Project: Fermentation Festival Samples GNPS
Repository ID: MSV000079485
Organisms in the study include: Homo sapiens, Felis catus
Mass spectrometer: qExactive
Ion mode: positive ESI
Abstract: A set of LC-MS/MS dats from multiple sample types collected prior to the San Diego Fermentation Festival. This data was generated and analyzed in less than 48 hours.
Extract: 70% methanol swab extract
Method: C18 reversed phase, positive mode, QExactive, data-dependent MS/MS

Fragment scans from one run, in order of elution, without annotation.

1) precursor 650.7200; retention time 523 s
Product m/z	height
117.0913	2
254.2822	2
255.2315	4
256.2347	4
268.2995	6
282.3150	100
492.5497	10
496.5448	9
520.5811	41
522.5975	12
538.5903	14

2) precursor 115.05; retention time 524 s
Product m/z	height
115.0502	100
115.0757	27
115.0868	43
115.0948	86
115.1062	27
115.1230	11

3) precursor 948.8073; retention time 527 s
Product m/z	height
197.0108	15
213.0067	31
214.9852	26
229.0009	100
247.0112	26
254.9624	22
254.9977	16
267.0898	13
281.1047	19
325.0764	24
435.2769	12
493.2627	13
601.4848	63
769.6725	73

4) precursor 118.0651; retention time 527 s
Product m/z	height
100.1122	69
118.0651	100

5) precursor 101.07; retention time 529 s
Product m/z	height
101.0349	90
101.0712	100
101.0792	18
101.1076	56

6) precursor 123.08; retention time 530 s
Product m/z	height
123.0666	14
123.0794	100
123.0917	48
123.1169	11

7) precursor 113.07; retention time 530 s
Product m/z	height
113.0598	17
113.0711	66
113.0902	89
113.1074	100

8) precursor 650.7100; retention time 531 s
Product m/z	height
255.2316	6
256.2344	7
268.3010	7
282.3151	100
492.5500	12
496.5442	8
510.5577	3
520.5805	46
522.5975	13
538.5914	14

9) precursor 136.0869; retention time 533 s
Product m/z	height
107.0605	2
109.0108	2
109.0762	33
119.0606	9
136.0867	100

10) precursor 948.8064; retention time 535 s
Product m/z	height
197.0112	15
213.0063	34
214.9853	30
229.0011	100
240.9836	15
247.0116	27
254.9621	21
254.9991	21
267.0898	19
281.1048	21
325.0768	21
435.2778	16
601.4860	68
769.6727	68

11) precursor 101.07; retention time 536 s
Product m/z	height
101.0349	67
101.0713	100
101.1076	39

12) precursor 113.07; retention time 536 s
Product m/z	height
113.0597	13
113.0713	56
113.0836	14
113.0903	67
113.1074	100

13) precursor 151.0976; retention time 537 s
Product m/z	height
107.0854	4
109.0646	2
109.0761	7
110.0715	43
111.0793	66
124.0869	13
134.0710	11
151.0976	100

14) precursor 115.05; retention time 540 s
Product m/z	height
115.0502	64
115.0754	18
115.0869	30
115.0949	100
115.1233	18

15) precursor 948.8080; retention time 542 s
Product m/z	height
213.0060	27
214.9855	34
229.0011	100
232.9958	16
240.9832	20
247.0119	26
254.9628	19
254.9981	19
267.0898	21
281.1045	22
283.0843	17
325.0764	23
601.4859	79
769.6728	80

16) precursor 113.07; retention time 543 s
Product m/z	height
113.0597	9
113.0712	52
113.0837	12
113.0904	70
113.1074	100

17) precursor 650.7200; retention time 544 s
Product m/z	height
268.2997	5
282.3150	100
492.5503	9
496.5437	10
510.5606	3
520.5811	42
522.5981	13
538.5922	17

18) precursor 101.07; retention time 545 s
Product m/z	height
101.0349	69
101.0713	100
101.0792	16
101.1077	35

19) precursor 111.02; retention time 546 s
Product m/z	height
110.0715	4
111.0442	1
111.0554	2
111.0677	3
111.0918	100

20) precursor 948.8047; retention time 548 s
Product m/z	height
197.0112	17
213.0064	28
214.9855	27
229.0010	100
240.9824	18
247.0117	25
254.9627	21
254.9983	19
281.1039	20
283.0847	15
325.0757	24
435.2798	15
601.4845	64
769.6727	77

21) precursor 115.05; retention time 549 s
Product m/z	height
115.0503	72
115.0756	17
115.0869	29
115.0949	100
115.1230	10

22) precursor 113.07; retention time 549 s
Product m/z	height
113.0596	9
113.0712	58
113.0837	16
113.0903	83
113.1074	100

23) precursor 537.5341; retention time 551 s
Product m/z	height
281.2946	23
282.2786	100
299.3050	13

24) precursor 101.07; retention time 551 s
Product m/z	height
101.0348	67
101.0713	100
101.0792	17
101.1076	37

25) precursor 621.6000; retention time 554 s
Product m/z	height
109.1012	3
136.9109	3
170.0243	2
191.1808	3
211.0937	100
227.1140	3
281.2948	33
282.2785	93
299.3056	33
520.9164	3
571.3004	3
583.7000	3

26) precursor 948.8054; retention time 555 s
Product m/z	height
197.0114	15
213.0065	30
214.9854	28
229.0011	100
240.9829	17
247.0114	26
254.9621	22
254.9983	20
267.0888	16
281.1051	17
297.0998	13
325.0773	22
601.4849	66
769.6721	73

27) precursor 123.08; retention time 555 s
Product m/z	height
123.0561	2
123.0794	100
123.0917	62
123.1169	3

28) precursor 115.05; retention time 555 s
Product m/z	height
115.0500	56
115.0756	34
115.0869	22
115.0949	100
115.1229	9

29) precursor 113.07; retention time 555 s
Product m/z	height
113.0242	3
113.0596	10
113.0711	64
113.0839	11
113.0903	86
113.1073	100

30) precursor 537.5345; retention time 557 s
Product m/z	height
281.2945	22
282.2786	100
299.3049	14

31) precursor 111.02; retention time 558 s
Product m/z	height
110.0714	4
111.0441	1
111.0554	1
111.0677	3
111.0918	100

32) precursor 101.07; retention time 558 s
Product m/z	height
101.0348	76
101.0713	100
101.0792	17
101.1076	30

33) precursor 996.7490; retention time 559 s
Product m/z	height
147.1198	43
209.0480	48
213.0064	36
214.9855	26
229.0013	100
254.9617	25
254.9992	23
281.1057	40
293.1420	53
325.0766	56
339.0915	44
409.1711	40
433.2971	67
601.4844	91

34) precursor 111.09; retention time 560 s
Product m/z	height
110.0714	4
111.0444	1
111.0555	1
111.0678	3
111.0919	100

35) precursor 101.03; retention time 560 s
Product m/z	height
101.0348	73
101.0712	100
101.0792	19
101.1076	36

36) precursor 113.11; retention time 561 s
Product m/z	height
113.0597	13
113.0712	58
113.0837	14
113.0904	79
113.1074	100

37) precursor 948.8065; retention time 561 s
Product m/z	height
197.0115	16
213.0062	27
214.9856	29
229.0010	100
240.9832	15
247.0117	22
254.9624	22
254.9985	18
267.0887	16
268.9778	13
281.1048	18
325.0768	20
601.4857	69
769.6720	73

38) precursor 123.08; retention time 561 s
Product m/z	height
122.8377	3
123.0665	15
123.0795	100
123.0917	57
123.1166	6

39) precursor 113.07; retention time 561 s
Product m/z	height
113.0597	13
113.0712	72
113.0836	18
113.0903	82
113.1074	100

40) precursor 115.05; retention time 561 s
Product m/z	height
115.0502	93
115.0756	25
115.0868	24
115.0949	100
115.1229	24

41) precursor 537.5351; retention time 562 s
Product m/z	height
281.2945	22
282.2786	100
299.3049	13

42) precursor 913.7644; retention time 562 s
Product m/z	height
240.9830	67
254.9624	100
254.9984	74
256.9777	38
258.9931	14
268.9778	46
270.9932	36
272.9731	23
274.9893	32
289.0037	9
325.0764	54
327.0914	12
339.0902	22
493.2621	12

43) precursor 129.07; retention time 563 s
Product m/z	height
111.0806	6
111.0920	8
112.0952	100

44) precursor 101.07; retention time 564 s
Product m/z	height
101.0348	78
101.0713	100
101.0791	16
101.1077	35

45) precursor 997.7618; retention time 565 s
Product m/z	height
147.1198	46
209.0472	32
214.9855	30
229.0013	100
230.0018	23
281.1053	27
283.0832	27
293.1418	28
325.0764	40
409.1712	32
410.1727	24
433.2973	32
601.4903	39
602.4878	62

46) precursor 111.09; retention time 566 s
Product m/z	height
110.0715	4
111.0441	1
111.0556	1
111.0678	2
111.0918	100

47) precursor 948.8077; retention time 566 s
Product m/z	height
197.0114	17
213.0062	31
214.9853	31
229.0009	100
232.9961	14
240.9826	16
247.0118	19
254.9624	21
254.9987	18
267.0885	14
281.1046	20
325.0769	23
601.4850	60
769.6722	70

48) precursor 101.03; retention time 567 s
Product m/z	height
101.0348	73
101.0712	100
101.0792	19
101.1076	34

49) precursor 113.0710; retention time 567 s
Product m/z	height
113.0595	12
113.0712	88
113.0837	15
113.0902	84
113.1074	100

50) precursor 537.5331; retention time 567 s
Product m/z	height
281.2945	21
282.2786	100
299.3051	13

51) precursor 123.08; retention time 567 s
Product m/z	height
123.0666	16
123.0794	100
123.0916	63
123.1168	5

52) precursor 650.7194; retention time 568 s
Product m/z	height
254.2836	2
268.2992	6
282.3149	100
454.4953	2
478.5342	2
492.5486	10
496.5441	9
510.5597	3
520.5806	47
522.5958	13
538.5917	15

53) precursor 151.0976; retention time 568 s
Product m/z	height
107.0606	2
107.0856	4
109.0646	2
109.0762	7
110.0715	47
111.0793	72
124.0870	15
133.1009	2
134.0711	9
151.0976	100

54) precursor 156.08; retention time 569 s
Product m/z	height
110.0714	100
111.0917	3
114.0665	20
139.0739	26
139.1229	3
156.0789	12

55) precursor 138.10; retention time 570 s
Product m/z	height
111.0920	7
120.0563	2
121.0761	32
138.1024	100

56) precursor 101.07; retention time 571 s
Product m/z	height
101.0348	67
101.0608	16
101.0713	100
101.0791	15
101.1076	33

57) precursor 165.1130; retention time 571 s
Product m/z	height
107.0605	10
109.0761	5
111.0793	5
111.0917	14
119.0858	5
122.0714	16
123.0666	12
123.0917	14
124.0869	53
125.0949	15
137.0596	5
138.1023	11
148.0866	33
165.1134	100

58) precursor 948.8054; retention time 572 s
Product m/z	height
197.0114	14
213.0063	28
214.9853	30
229.0010	100
247.0116	26
254.9628	23
254.9987	17
267.0890	14
281.1046	21
297.0997	15
325.0772	18
435.2776	14
601.4858	64
769.6723	71

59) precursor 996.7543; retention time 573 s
Product m/z	height
147.1196	52
209.0477	42
214.9861	26
229.0008	100
254.9619	34
254.9988	28
267.0890	27
281.1051	42
293.1419	35
325.0757	58
339.0920	32
409.1693	39
433.2975	80
601.4869	73

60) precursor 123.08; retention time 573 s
Product m/z	height
123.0662	13
123.0793	100
123.0916	70
123.1173	3
